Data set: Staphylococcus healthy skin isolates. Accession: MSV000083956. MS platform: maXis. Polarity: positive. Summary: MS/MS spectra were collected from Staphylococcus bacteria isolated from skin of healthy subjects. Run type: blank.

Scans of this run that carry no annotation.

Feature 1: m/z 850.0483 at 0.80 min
big peaks: [807.998]
mid-size peaks: [431.946; 675.972; 807.892; 809.008; 850.046]
small peaks: [221.945; 228.131; 235.982; 236.966; 247.935; 249.896; 257.124; 299.926; 359.916; 359.953; 370.918; 388.987; 411.948; 413.935; 436.974; 442.005; 451.951; 453.306; 460.974; 471.959; 534.035; 541.174; 543.667; 563.963; 633.774; 655.937; 656.001; 676.964; 693.920; 801.412]

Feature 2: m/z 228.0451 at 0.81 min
big peaks: [228.044]
small peaks: [84.957; 111.042; 114.034; 154.066; 180.027; 181.037; 210.156]

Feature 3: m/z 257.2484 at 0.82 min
big peaks: [257.249]
small peaks: [89.059; 93.069; 95.081; 97.098; 111.122; 115.108; 117.097; 127.106; 149.131; 153.122; 158.968; 163.145; 177.165; 181.129; 185.145; 187.165; 188.171; 189.117; 196.940; 201.184; 207.044; 211.132; 212.201; 215.212; 216.020; 219.063; 235.988; 237.185; 237.213; 238.219; 242.143; 255.223]

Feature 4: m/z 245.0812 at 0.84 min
big peaks: [203.033]
mid-size peaks: [154.071; 166.078]
small peaks: [109.105; 135.120; 135.156; 156.145; 163.117; 172.112; 180.003; 181.062; 192.179; 200.990; 201.107; 204.037; 217.135; 221.052; 221.122; 229.095; 245.085]

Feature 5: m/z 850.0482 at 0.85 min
big peaks: [808.002]
mid-size peaks: [675.978; 809.011; 850.045]
small peaks: [185.951; 233.977; 245.936; 247.911; 248.921; 254.916; 256.939; 259.951; 268.899; 276.966; 319.924; 356.811; 359.946; 379.930; 388.951; 411.942; 451.912; 473.135; 478.970; 543.978; 544.960; 563.972; 610.856; 635.968; 655.969; 675.872; 696.006; 807.858; 807.920; 809.932; 810.002; 821.989]

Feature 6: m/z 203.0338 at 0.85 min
big peaks: [203.034]
mid-size peaks: [184.037; 185.120; 187.143]
small peaks: [166.982; 179.015; 183.019]

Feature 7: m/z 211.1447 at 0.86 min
big peaks: [211.147]
mid-size peaks: [157.098; 177.114; 183.150; 184.105]
small peaks: [153.069; 168.116; 209.198]

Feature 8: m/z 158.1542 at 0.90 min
big peaks: [158.152]
mid-size peaks: [88.042; 102.091; 111.079; 130.060; 141.088]

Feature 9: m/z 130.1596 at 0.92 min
big peaks: [130.160]
mid-size peaks: [127.012]

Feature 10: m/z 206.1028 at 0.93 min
big peaks: [99.047; 130.161; 145.101; 173.132; 178.986]
mid-size peaks: [153.091; 172.106]

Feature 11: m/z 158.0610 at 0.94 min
big peaks: [158.057]
mid-size peaks: [86.093; 102.089; 106.994; 128.950; 130.046]

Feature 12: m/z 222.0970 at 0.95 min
big peaks: [172.118]
mid-size peaks: [125.091; 138.035; 159.118; 172.037; 177.056; 204.092; 205.102; 216.956; 222.098]

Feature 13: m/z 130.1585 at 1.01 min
big peaks: [130.161]
mid-size peaks: [89.048; 102.977]
small peaks: [84.957]

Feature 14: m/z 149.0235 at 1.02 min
big peaks: [149.027]
mid-size peaks: [131.074]
small peaks: [103.083]

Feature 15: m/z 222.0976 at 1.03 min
big peaks: [172.119]
mid-size peaks: [116.053; 161.099; 167.136; 172.090; 205.190]
small peaks: [107.086]

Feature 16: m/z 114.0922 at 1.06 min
big peaks: [114.095]
mid-size peaks: [113.034; 114.028; 114.062; 114.126]

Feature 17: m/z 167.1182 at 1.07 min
big peaks: [167.120]
mid-size peaks: [93.072; 97.050; 106.072; 107.085; 123.081; 125.072; 139.128; 149.071]
small peaks: [162.016]

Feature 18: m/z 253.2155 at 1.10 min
big peaks: [97.101; 110.106; 113.099; 127.060; 137.135; 141.056; 148.046; 184.018; 197.157; 209.184; 235.155; 235.181]
mid-size peaks: [229.000; 236.969]

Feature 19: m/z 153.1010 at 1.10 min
big peaks: [153.099]
mid-size peaks: [103.078; 117.077; 135.075; 137.099]
small peaks: [136.100]

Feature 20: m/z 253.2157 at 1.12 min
big peaks: [253.214]
mid-size peaks: [97.106; 113.132; 172.119; 206.982; 209.182; 235.166; 236.199]
small peaks: [101.067]

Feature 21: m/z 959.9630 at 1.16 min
big peaks: [957.970; 959.973]
mid-size peaks: [317.130; 431.975; 455.969; 478.108; 523.070; 536.370; 565.906; 641.938; 657.959; 691.978; 724.966; 763.909; 806.005; 825.878; 825.953; 903.979; 915.950]
small peaks: [233.105; 357.916; 382.813; 478.392; 563.968; 587.788; 602.944; 613.058; 677.900; 717.312; 886.000; 924.998]

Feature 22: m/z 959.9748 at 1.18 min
big peaks: [957.996]
mid-size peaks: [250.901; 305.958; 357.900; 366.885; 419.003; 450.049; 451.953; 608.986; 691.950; 715.110; 811.388; 825.925; 921.933; 957.840]
small peaks: [197.130; 333.907; 534.867; 571.225; 584.955; 713.931; 714.935; 719.243; 794.578]

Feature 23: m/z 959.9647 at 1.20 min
big peaks: [957.990]
mid-size peaks: [272.930; 327.936; 356.717; 397.778; 435.030; 469.920; 509.254; 522.002; 566.952; 601.923; 620.895; 673.920; 711.976; 713.910]
small peaks: [262.997; 380.041; 467.278; 612.612; 614.974; 926.021]

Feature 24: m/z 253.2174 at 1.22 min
big peaks: [95.090; 113.097; 135.119; 151.151; 167.147; 172.093; 173.133; 197.145; 205.040; 219.138; 235.161; 237.151; 251.244]
mid-size peaks: [97.096; 101.062; 125.089; 146.995; 212.976; 217.064]

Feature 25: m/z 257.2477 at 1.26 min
big peaks: [99.082; 103.080; 109.097; 117.091; 129.085; 158.127; 163.152; 177.162; 184.108; 237.231]
mid-size peaks: [137.135; 173.153; 239.131]

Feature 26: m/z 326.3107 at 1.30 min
big peaks: [285.280]
mid-size peaks: [93.073; 121.101; 123.115; 143.102; 201.189; 245.159; 255.240; 265.262; 267.271; 285.246; 286.284; 299.856; 308.208; 313.154]
small peaks: [115.112; 165.158; 181.158; 193.187; 215.203; 268.264; 279.241; 283.196; 287.296; 292.009; 307.236; 324.261]

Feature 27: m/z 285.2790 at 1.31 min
big peaks: [285.279]
small peaks: [75.045; 85.101; 86.097; 89.042; 89.061; 97.066; 104.080; 109.104; 124.055; 125.102; 127.146; 135.126; 167.084; 187.171; 198.132; 205.188; 209.190; 227.005; 234.137; 244.228; 250.121; 267.187; 267.275; 269.180; 269.253]

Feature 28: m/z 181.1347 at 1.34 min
big peaks: [181.136]
mid-size peaks: [127.070; 154.145]
small peaks: [130.963]

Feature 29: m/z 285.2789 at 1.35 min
big peaks: [285.277]
mid-size peaks: [103.076; 142.170; 201.190]
small peaks: [85.066; 95.085; 101.054; 110.104; 117.094; 121.105; 164.144; 167.140; 169.042; 171.146; 172.138; 181.190; 182.163; 185.076; 187.169; 195.132; 195.175; 206.093; 215.077; 215.181; 243.229; 249.182; 251.184; 251.210; 261.241; 266.256; 267.121; 267.189; 280.118]

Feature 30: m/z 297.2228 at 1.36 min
big peaks: [257.249]
mid-size peaks: [89.894; 95.085; 237.219; 239.242; 240.249; 275.259; 276.269]
small peaks: [111.108; 127.153; 137.134; 155.092; 161.137; 173.085; 179.880; 197.131; 211.023; 215.192; 223.147; 238.082; 239.171; 241.150; 241.193; 251.010; 255.265; 258.256; 262.074; 279.129; 279.186]

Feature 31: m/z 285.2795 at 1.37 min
big peaks: [285.281]
small peaks: [99.118; 101.066; 103.074; 111.064; 113.087; 123.110; 125.086; 135.114; 156.089; 159.144; 163.154; 169.198; 191.169; 193.050; 199.145; 217.057; 223.212; 227.165; 227.193; 243.212; 245.982; 247.247; 255.179; 255.246; 260.084; 267.254]

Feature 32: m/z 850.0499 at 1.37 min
big peaks: [808.006]
mid-size peaks: [675.974; 807.930; 808.981; 809.013; 850.046]
small peaks: [161.025; 185.947; 227.926; 248.907; 257.933; 267.116; 267.995; 292.926; 299.895; 316.927; 319.931; 324.969; 328.972; 411.927; 434.943; 451.921; 469.959; 471.971; 498.021; 523.991; 543.960; 548.961; 563.980; 574.959; 591.976; 635.976; 636.980; 676.982; 716.773; 808.915]

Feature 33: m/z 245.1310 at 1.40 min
big peaks: [245.131]
mid-size peaks: [95.085; 113.099; 127.105; 178.962; 191.192; 192.113; 201.035; 203.040; 207.142; 217.132; 228.228]
small peaks: [225.156]

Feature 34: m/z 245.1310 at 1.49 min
big peaks: [245.130]
mid-size peaks: [84.083; 105.073; 120.087; 135.116; 171.127; 191.187; 203.032; 204.036; 214.154; 219.135; 229.169; 230.010; 243.080; 243.211]
small peaks: [202.976]

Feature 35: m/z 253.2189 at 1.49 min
big peaks: [253.221]
mid-size peaks: [127.084; 135.100; 135.121; 136.102; 178.031; 197.117; 235.155; 236.209; 237.172]

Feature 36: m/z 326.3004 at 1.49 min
big peaks: [285.280]
mid-size peaks: [98.066; 103.070; 125.133; 213.075; 225.100; 249.259; 250.230; 250.266; 250.992; 267.257; 285.242; 303.310; 307.308; 309.212; 317.194]
small peaks: [184.093; 197.121; 207.887; 239.135; 250.139; 265.248; 268.278; 286.294; 287.827; 288.225; 303.277; 305.283; 307.180; 313.198]

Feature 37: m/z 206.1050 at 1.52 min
big peaks: [206.102]
mid-size peaks: [172.112]
small peaks: [89.041; 111.030; 136.070; 149.130; 173.089; 178.976; 189.089]

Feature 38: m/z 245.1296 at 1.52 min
big peaks: [245.127]
mid-size peaks: [98.061; 120.087; 132.084; 141.079; 145.060; 154.073; 191.177; 203.022; 203.039; 217.124; 227.198; 229.200; 238.870]

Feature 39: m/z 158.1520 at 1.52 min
big peaks: [125.002; 130.072; 130.085; 139.054; 141.185; 145.944]
mid-size peaks: [154.136]

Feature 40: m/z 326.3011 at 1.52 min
big peaks: [285.283]
mid-size peaks: [97.101; 109.095; 146.106; 159.122; 199.172; 237.231; 249.254; 267.209; 267.269; 286.294; 307.249; 308.115]
small peaks: [113.135; 125.077; 183.100; 201.040; 242.974; 288.155; 303.276; 308.234; 309.226; 317.110; 324.178]
